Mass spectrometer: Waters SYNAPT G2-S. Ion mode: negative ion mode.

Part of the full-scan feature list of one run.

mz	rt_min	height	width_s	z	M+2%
228.979	13.71	1.1e3	18	-	-
298.826	13.71	9.9e2	14	-	-
194.905	13.71	8.1e2	14	-	-
150.915	13.71	5.6e2	18	-	-
562.690	13.71	4.3e2	7	-	-
263.866	13.71	4.0e2	16	-	-
150.900	13.71	4.0e2	16	-	-
410.803	13.71	3.9e2	11	-	-
246.867	13.71	2.5e2	12	-	-
194.890	13.71	2.3e2	26	-	-
414.780	13.71	2.3e2	20	-	-
472.772	13.71	2.3e2	18	-	-
350.775	13.71	2.2e2	8	-	-
198.880	13.71	2.2e2	11	-	-
196.885	13.73	2.7e3	23	-	-
341.818	13.73	2.3e2	12	-	-
326.843	13.75	1.0e3	13	-	-
304.782	13.75	4.8e2	7	-	-
154.892	13.75	4.7e2	29	-	-
344.819	13.75	4.3e2	10	-	-
494.703	13.75	2.5e2	11	-	-
296.832	13.75	2.2e2	11	-	-
348.772	13.77	1.0e3	12	-	-
234.911	13.77	3.7e2	21	-	-
320.779	13.77	3.2e2	10	-	-
235.927	13.77	3.0e2	24	-	-
343.818	13.77	2.4e2	12	-	-
170.890	13.79	5.1e2	15	-	-
348.810	13.79	3.9e2	8	-	-
198.882	13.79	3.6e2	6	-	-
168.890	13.81	3.1e3	23	-	-
400.735	13.81	5.0e2	19	-	-
422.716	13.81	2.9e2	18	-	-
490.702	13.81	2.4e2	9	-	-
154.896	13.82	4.4e2	17	-	-
254.837	13.82	3.5e2	8	-	-
243.845	13.82	3.4e2	5	-	-
338.817	13.82	3.1e2	8	-	-
166.894	13.82	2.3e2	15	-	-
270.829	13.84	2.7e3	31	1	-
416.760	13.84	6.9e2	13	-	-
332.799	13.84	6.4e2	15	-	-
268.833	13.84	2.4e2	19	-	-
193.885	13.84	2.3e2	29	-	-
248.847	13.86	3.2e3	29	-	-
250.844	13.86	5.5e2	21	-	-
393.771	13.86	3.7e2	10	-	-
193.898	13.86	3.1e2	15	-	-
170.886	13.86	2.9e2	17	-	-
172.886	13.86	2.3e2	24	-	-
286.803	13.87	4.7e2	15	-	-
402.734	13.87	2.5e2	20	-	-
497.694	13.87	2.3e2	27	-	-
241.883	13.89	1.1e3	26	-	-
272.828	13.89	6.0e2	36	-	-
250.849	13.89	5.3e2	14	-	-
252.843	13.89	2.7e2	18	-	-
377.797	13.89	2.6e2	9	-	-
406.743	13.89	2.6e2	9	-	-
145.931	13.91	5.6e2	33	-	-
245.845	13.91	3.5e2	13	-	-
101.940	13.91	3.2e2	15	-	-
315.827	13.94	5.4e2	28	-	-
332.801	13.94	5.3e2	26	-	-
384.761	13.94	4.2e2	18	-	-
348.813	13.95	5.2e2	28	-	-
256.851	13.95	2.4e2	3	-	-
386.760	13.95	2.4e2	30	-	-
368.797	13.97	8.8e2	33	-	-
151.887	13.97	3.9e2	31	-	-
246.851	13.97	3.0e2	28	-	-
271.836	13.97	2.2e2	15	-	-
390.780	13.99	4.0e2	13	-	-
249.846	13.99	3.6e2	7	-	-
260.876	13.99	3.5e2	8	-	-
393.773	14.01	3.0e2	8	-	-
182.920	14.01	2.9e2	5	-	-
185.894	14.01	2.4e2	8	-	-
287.832	14.02	5.1e2	6	-	-
197.892	14.02	5.1e2	44	-	-
232.883	14.02	2.8e2	11	-	-
365.809	14.02	2.7e2	12	-	-
322.844	14.02	2.3e2	21	-	-
346.815	14.04	1.9e3	34	1	-
234.870	14.06	2.5e2	11	-	-
370.792	14.06	2.2e2	11	-	-
488.751	14.09	3.2e2	7	-	-
274.824	14.09	2.4e2	28	-	-
503.704	14.09	2.3e2	7	-	-
167.882	14.12	4.0e2	33	-	-
374.808	14.12	3.2e2	11	-	-
249.836	14.14	5.1e2	12	-	-
466.765	14.14	4.1e2	30	-	-
519.681	14.14	2.7e2	15	-	-
316.825	14.14	2.4e2	12	-	-
488.745	14.15	3.2e2	19	-	-
390.772	14.15	2.9e2	7	-	-
503.711	14.15	2.6e2	10	-	-
365.812	14.17	3.1e2	6	-	-
180.922	14.19	2.4e2	4	-	-
456.807	14.22	3.7e2	20	-	-
503.703	14.24	2.2e2	13	-	-
352.824	14.30	7.0e2	44	1	-
332.839	14.30	4.8e2	21	-	-
245.844	14.30	3.3e2	22	-	-
250.846	14.32	4.7e2	9	-	-
345.807	14.34	8.2e2	27	-	-
248.900	14.35	4.0e2	41	-	-
488.749	14.35	2.7e2	8	-	-
365.809	14.39	3.1e2	18	-	-
472.775	14.39	2.6e2	10	-	-
152.895	14.42	6.3e2	21	-	-
368.788	14.46	2.9e2	16	-	-
347.808	14.49	2.5e2	6	-	-
374.802	14.50	2.6e2	9	-	-
226.919	14.50	2.2e2	14	-	-
488.744	14.52	3.4e2	12	-	-
338.856	14.62	2.5e2	10	-	-
338.816	14.67	2.3e2	9	-	-
276.849	14.70	2.4e2	8	-	-
472.780	14.70	2.2e2	20	-	-
162.893	14.85	2.2e2	6	-	-
